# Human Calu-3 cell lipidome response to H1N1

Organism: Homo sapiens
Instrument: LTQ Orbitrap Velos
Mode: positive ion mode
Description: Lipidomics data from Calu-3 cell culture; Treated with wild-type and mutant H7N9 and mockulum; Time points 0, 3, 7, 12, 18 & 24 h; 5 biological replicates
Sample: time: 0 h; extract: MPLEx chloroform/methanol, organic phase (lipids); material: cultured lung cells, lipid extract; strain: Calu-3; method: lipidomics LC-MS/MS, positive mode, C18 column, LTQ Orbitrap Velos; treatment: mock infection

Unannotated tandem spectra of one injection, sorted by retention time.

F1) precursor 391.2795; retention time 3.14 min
104.106[45] 104.991[28] 134.116[5] 144.926[6] 144.983[49] 149.021[57] 160.032[28] 161.036[5] 162.048[50] 169.983[40] 171.978[5] 186.993[12] 198.971[22] 221.015[100] 226.042[18] 226.984[14] 227.046[53] 249.027[7] 280.088[96] 309.062[7]

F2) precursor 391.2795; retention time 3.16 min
170.072[3] 226.154[5] 226.924[100] 269.040[9] 279.156[3] 280.216[10] 302.115[8] 308.988[31] 310.007[38] 330.935[8] 334.973[3]

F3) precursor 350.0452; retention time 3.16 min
98.989[5] 104.991[15] 160.032[47] 165.180[5] 186.909[100] 186.992[12] 204.849[6] 213.018[10] 214.003[37] 268.911[43] 280.129[5] 284.838[5]

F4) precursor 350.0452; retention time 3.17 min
160.093[10] 185.881[56] 202.094[5] 213.039[8] 251.277[6] 262.107[4] 268.036[100] 268.953[60] 305.949[7]

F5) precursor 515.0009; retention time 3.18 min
104.991[34] 186.993[100] 268.995[51]

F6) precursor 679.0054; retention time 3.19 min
104.991[11] 186.993[42] 268.994[100]

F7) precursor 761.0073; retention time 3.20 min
104.991[10] 186.993[42] 268.994[100]

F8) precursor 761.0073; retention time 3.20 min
432.951[4] 514.984[14] 596.966[100] 678.946[42]

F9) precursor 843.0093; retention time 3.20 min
515.094[25] 597.122[7] 679.033[100] 679.750[3] 761.049[45]

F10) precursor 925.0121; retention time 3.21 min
514.932[6] 597.046[14] 679.089[15] 760.013[4] 761.088[95] 827.047[4] 843.015[100] 865.029[4]

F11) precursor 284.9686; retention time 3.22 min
104.991[22] 120.965[100] 202.966[11]

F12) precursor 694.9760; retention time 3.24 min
104.991[6] 120.964[15] 136.938[3] 186.992[20] 202.966[59] 226.984[6] 268.994[51] 284.968[100]

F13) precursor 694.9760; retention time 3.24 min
356.149[10] 422.010[10] 470.349[12] 488.364[15] 514.998[14] 519.195[11] 527.411[21] 531.104[96] 538.954[19] 566.203[25] 576.195[11] 583.210[20] 597.046[70] 606.559[19] 612.994[100] 620.240[11] 621.120[17] 663.023[20] 676.452[13] 677.145[47] 680.935[14] 685.548[20]

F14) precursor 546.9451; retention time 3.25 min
120.965[18] 136.938[100] 186.992[7] 202.966[55] 218.940[47] 226.984[4] 242.958[12] 268.994[3] 284.968[26] 300.942[12]

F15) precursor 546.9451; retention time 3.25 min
300.901[4] 367.005[3] 382.929[31] 448.954[48] 464.172[5] 464.960[100] 488.997[7] 502.999[31]

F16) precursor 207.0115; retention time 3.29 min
85.019[5] 105.081[6] 109.079[28] 145.041[10] 146.923[100] 148.010[51] 148.885[16] 162.012[11] 164.941[5] 174.068[6] 178.984[5] 188.092[9] 188.941[47]

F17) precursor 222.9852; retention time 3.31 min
140.937[3] 153.067[3] 162.903[100] 163.989[29] 181.231[3] 195.182[11] 205.056[56] 207.169[4]

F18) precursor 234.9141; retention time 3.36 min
96.926[3] 105.032[3] 128.952[7] 136.938[100] 179.105[4] 217.192[5]

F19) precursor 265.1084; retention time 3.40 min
122.028[100] 143.994[56] 221.000[7] 247.267[11]

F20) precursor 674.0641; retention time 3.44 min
142.030[5] 162.990[11] 170.025[4] 192.964[8] 219.975[12] 222.933[21] 235.982[7] 245.056[5] 248.972[4] 249.013[12] 251.029[9] 266.987[5] 277.008[100] 279.024[17] 295.018[12] 305.969[12] 306.977[5] 322.981[11] 323.015[96] 324.003[10] 369.000[29] 370.008[5]

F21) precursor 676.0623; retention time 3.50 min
142.030[6] 164.989[12] 194.962[8] 221.973[12] 224.931[24] 237.980[6] 245.056[5] 250.970[5] 251.012[13] 253.027[11] 268.986[5] 277.008[28] 279.006[100] 281.022[15] 297.016[13] 307.966[12] 308.974[5] 323.014[24] 324.981[13] 325.013[98] 326.001[12] 370.998[30]

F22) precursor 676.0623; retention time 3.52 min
324.955[10] 325.977[4] 368.973[13] 370.023[5] 370.957[100] 547.035[3]

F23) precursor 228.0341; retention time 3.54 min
124.936[3] 168.961[100] 228.034[10]

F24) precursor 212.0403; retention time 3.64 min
90.085[4] 114.135[21] 142.063[27] 166.208[7] 184.070[5] 193.999[100] 195.128[4]

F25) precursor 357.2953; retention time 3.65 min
181.071[17] 182.022[58] 198.049[100] 239.075[12] 253.127[5] 262.021[3] 263.011[13] 267.964[11] 285.099[4] 287.002[4] 313.093[13] 316.853[28] 326.849[6] 329.088[3]

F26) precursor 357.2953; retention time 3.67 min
115.045[9] 132.945[7] 181.049[18] 181.943[19] 197.982[100] 227.070[4] 239.035[5] 245.078[28] 253.161[6] 313.109[17] 339.162[4] 348.823[3]

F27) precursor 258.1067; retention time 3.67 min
104.106[100] 124.998[8] 157.132[4] 158.995[3] 162.990[4] 176.063[19] 177.006[57] 184.071[11] 187.001[16] 199.094[12] 216.078[3] 256.083[12]

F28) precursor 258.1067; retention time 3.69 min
85.022[5] 104.118[100] 129.067[3] 147.017[4] 155.094[3] 169.213[4] 176.053[73] 199.092[28] 200.186[5] 210.950[4] 214.185[4] 216.170[6] 223.141[8] 226.158[10] 230.276[4] 231.084[10] 240.139[51] 241.095[36] 249.941[5]

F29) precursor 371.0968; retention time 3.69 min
100.111[5] 101.058[9] 111.043[33] 129.053[37] 133.084[100] 136.971[5] 147.063[8] 162.035[4] 177.110[25] 181.968[5] 187.142[10] 188.162[7] 195.033[14] 197.099[5] 197.164[4] 244.009[5] 265.988[10] 266.994[7] 285.005[56] 299.058[5] 355.065[66] 361.899[10]

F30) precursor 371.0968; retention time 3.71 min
128.992[19] 133.042[6] 146.991[19] 177.117[4] 221.108[3] 241.182[17] 259.067[80] 265.170[5] 266.988[5] 272.237[4] 283.178[8] 326.978[8] 353.244[15] 354.401[8] 355.069[100]

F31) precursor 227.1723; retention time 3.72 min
92.945[4] 96.005[4] 114.090[100] 124.910[4] 134.003[3] 135.860[4] 163.095[70] 164.149[12] 181.176[11] 181.999[4] 182.055[7] 182.159[5] 183.109[5] 195.121[53] 199.187[7] 208.064[4] 209.171[15] 210.050[11] 227.170[25]

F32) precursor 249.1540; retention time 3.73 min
96.915[5] 105.032[10] 117.888[5] 136.071[100] 139.902[6] 175.007[6] 177.006[7] 179.004[7] 189.871[5] 216.933[6] 234.169[7] 234.950[5] 249.154[25]

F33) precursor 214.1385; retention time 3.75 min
97.074[4] 112.930[8] 129.101[10] 142.163[31] 143.147[45] 151.008[12] 153.184[8] 158.108[100] 168.021[5] 172.120[20] 177.206[24] 181.165[6] 182.028[46] 185.091[8] 195.118[11] 196.169[84] 197.230[69]

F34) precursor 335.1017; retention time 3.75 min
91.053[6] 114.035[8] 144.925[2] 160.040[68] 176.068[48] 189.066[11] 214.137[2] 216.129[3] 217.061[17] 220.041[4] 253.919[5] 289.095[3] 313.287[2] 335.099[100]

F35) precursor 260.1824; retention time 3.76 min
99.079[5] 100.074[15] 144.100[47] 171.147[19] 179.004[5] 201.109[52] 260.181[100]

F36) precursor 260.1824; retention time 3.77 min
85.047[14] 144.043[27] 171.087[31] 201.073[100] 232.061[4] 242.191[9] 243.223[3]

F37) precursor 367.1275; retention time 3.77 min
90.054[9] 91.053[3] 114.036[5] 116.069[6] 160.040[100] 176.068[6] 184.070[3] 200.034[5] 203.079[4] 208.093[7] 217.061[42] 220.039[16] 232.060[5] 234.055[8] 317.091[5] 335.101[23]

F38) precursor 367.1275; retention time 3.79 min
159.946[100] 208.026[18] 232.036[5] 247.078[3] 335.170[19] 349.224[5]

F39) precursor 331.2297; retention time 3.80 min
110.095[10] 116.069[18] 130.085[6] 147.111[4] 185.126[100] 187.141[25] 199.141[28] 256.199[6] 288.188[4] 331.230[47]

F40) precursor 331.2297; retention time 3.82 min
185.044[100] 187.087[9] 199.104[20] 210.179[6] 211.103[4] 249.062[5] 253.064[3] 256.224[14] 262.114[3] 274.200[5] 276.251[5] 288.208[6] 313.206[5] 314.200[3]

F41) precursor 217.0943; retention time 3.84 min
95.030[4] 121.107[6] 130.104[3] 134.946[7] 142.109[12] 144.028[4] 147.145[24] 155.092[49] 157.065[9] 161.191[3] 173.096[70] 175.120[4] 175.981[32] 181.001[5] 185.122[16] 186.155[21] 187.085[7] 189.120[11] 199.088[100] 200.115[36] 203.173[7]

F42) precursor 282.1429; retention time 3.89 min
104.115[3] 111.105[3] 112.114[3] 121.088[3] 140.052[5] 149.995[9] 151.137[6] 192.101[4] 200.085[5] 212.081[8] 221.972[4] 223.078[12] 246.196[10] 247.263[25] 250.181[4] 252.285[3] 255.130[3] 264.108[35] 265.096[100]

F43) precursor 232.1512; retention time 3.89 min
99.013[1] 100.010[1] 140.989[2] 144.098[2] 151.822[2] 152.993[2] 173.078[33] 174.125[10] 214.173[2] 229.993[3] 232.151[100]

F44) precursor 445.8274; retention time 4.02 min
120.980[9] 138.991[24] 148.986[4] 179.033[16] 227.921[4] 267.964[12] 298.842[4] 316.854[77] 326.849[16] 356.895[54] 365.743[13] 375.739[5] 387.773[4] 405.785[100] 415.780[19]

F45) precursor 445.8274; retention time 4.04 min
179.083[18] 217.167[10] 219.141[10] 253.292[18] 307.193[8] 308.015[9] 313.240[9] 317.102[26] 323.966[10] 325.941[11] 340.141[10] 341.186[11] 348.205[21] 385.156[12] 386.111[13] 387.299[16] 402.135[19] 414.290[10] 427.144[13] 428.047[100] 429.198[32] 430.145[41]

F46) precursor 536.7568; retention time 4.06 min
267.920[10] 270.033[8] 281.006[21] 282.100[5] 390.137[3] 391.119[4] 503.162[25] 504.148[17] 519.104[100] 520.157[47]

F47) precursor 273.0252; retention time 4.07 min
111.019[1] 112.998[2] 117.009[2] 127.014[2] 133.003[1] 147.019[3] 149.034[2] 161.034[26] 163.013[7] 165.029[2] 168.004[2] 169.008[1] 175.050[1] 177.029[2] 179.044[9] 193.059[3] 231.918[1] 240.998[1] 243.014[1] 273.025[100]

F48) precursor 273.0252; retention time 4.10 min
127.164[4] 146.997[6] 160.962[100] 162.966[5] 177.131[4] 179.009[18] 201.067[4] 212.985[10] 215.134[4] 217.081[5] 240.984[11] 242.999[6] 245.164[4] 255.151[27] 256.165[10]

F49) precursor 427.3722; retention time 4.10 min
101.058[49] 111.043[100] 129.053[62] 130.049[3] 136.060[31] 147.063[5] 177.031[5] 231.040[6] 259.019[15] 260.023[4] 269.207[8] 292.768[3] 298.048[11] 316.853[5] 318.852[21] 320.851[4] 328.848[5] 348.063[5] 368.960[5]

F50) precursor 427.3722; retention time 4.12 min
128.999[14] 269.192[100] 287.204[23] 298.026[11] 409.133[7] 410.224[5]

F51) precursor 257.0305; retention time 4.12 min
97.004[2] 111.019[16] 117.009[12] 147.019[15] 149.034[3] 161.034[50] 163.050[2] 165.029[2] 172.974[2] 179.044[19] 225.109[2] 227.020[2] 229.920[6] 239.916[2] 257.030[100]

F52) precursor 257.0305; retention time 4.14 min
96.994[3] 111.041[7] 147.041[23] 160.968[100] 163.059[20] 173.049[6] 179.068[16] 191.123[3] 197.184[4] 199.155[4] 211.179[3] 225.154[13] 226.973[5] 238.252[3] 239.125[56] 240.129[11]

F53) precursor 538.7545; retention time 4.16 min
267.965[8] 269.868[24] 272.011[5] 281.064[9] 283.080[7] 327.021[4] 370.211[3] 391.075[3] 392.080[10] 392.924[4] 409.232[4] 420.064[3] 448.712[4] 456.130[4] 493.002[7] 495.262[4] 505.188[34] 506.118[15] 520.312[19] 521.113[100] 522.131[34] 529.604[6]

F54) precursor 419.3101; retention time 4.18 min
85.077[9] 127.068[59] 149.086[6] 271.919[5] 275.021[100] 293.181[39] 309.348[6] 314.196[4] 334.026[5] 357.008[4] 358.970[6] 359.858[19] 361.019[4] 374.796[4] 375.845[8] 377.969[6] 387.254[6] 389.827[4] 391.734[52] 392.981[13] 401.241[18] 402.108[8]

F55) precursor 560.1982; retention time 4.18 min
191.038[4] 220.075[9] 234.091[5] 256.074[7] 272.070[100] 282.145[9] 299.105[5] 310.122[13] 312.137[80] 322.093[6] 328.132[20] 375.095[4] 385.152[5] 409.783[4] 413.148[8] 457.171[3] 485.168[17]

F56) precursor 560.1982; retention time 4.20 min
272.111[18] 312.155[10] 348.011[3] 375.080[86] 385.246[4] 413.235[100] 414.177[13] 431.139[4] 467.303[3] 485.155[13] 486.097[6] 516.321[3] 541.542[6] 542.275[16] 543.127[13]

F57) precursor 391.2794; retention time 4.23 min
71.095[6] 113.045[29] 148.913[80] 166.956[13] 260.878[23] 279.048[100] 373.134[5]

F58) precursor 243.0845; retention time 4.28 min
110.097[9] 139.036[3] 143.037[4] 154.175[9] 155.030[7] 161.111[7] 165.119[3] 169.022[8] 183.060[38] 183.935[8] 187.050[13] 190.242[7] 194.199[7] 197.046[20] 197.910[24] 199.100[13] 207.172[9] 210.985[13] 215.242[13] 225.156[75] 226.166[100]

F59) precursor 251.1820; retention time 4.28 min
117.089[5] 138.991[8] 153.068[3] 209.912[7] 227.922[100] 237.917[27] 241.983[4]

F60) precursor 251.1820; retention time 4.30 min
117.071[100] 123.068[3] 135.065[12] 159.133[3] 169.116[3] 175.042[96] 191.232[7] 193.052[24] 205.257[5] 209.108[4] 209.924[4] 215.090[8] 233.121[92]

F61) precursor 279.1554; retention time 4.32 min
123.065[4] 149.031[31] 166.134[10] 167.069[9] 174.193[4] 175.067[6] 177.202[3] 179.184[6] 195.181[4] 205.087[100] 218.938[7] 221.213[4] 223.031[4] 233.156[8] 235.121[6] 243.204[9] 261.188[44] 262.005[6] 270.271[4]

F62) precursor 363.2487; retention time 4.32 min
149.021[23] 217.995[6] 231.918[17] 235.074[4] 236.103[8] 271.961[33] 274.036[11] 282.807[3] 292.045[4] 305.090[10] 322.848[100] 323.851[5] 332.843[24] 345.155[3] 354.868[4]

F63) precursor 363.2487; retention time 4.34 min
99.089[28] 148.969[23] 217.033[4] 229.950[3] 247.040[100] 265.162[18] 275.902[5] 281.163[5] 305.142[54] 319.070[6] 327.390[4] 331.064[3] 345.118[26] 346.044[7]
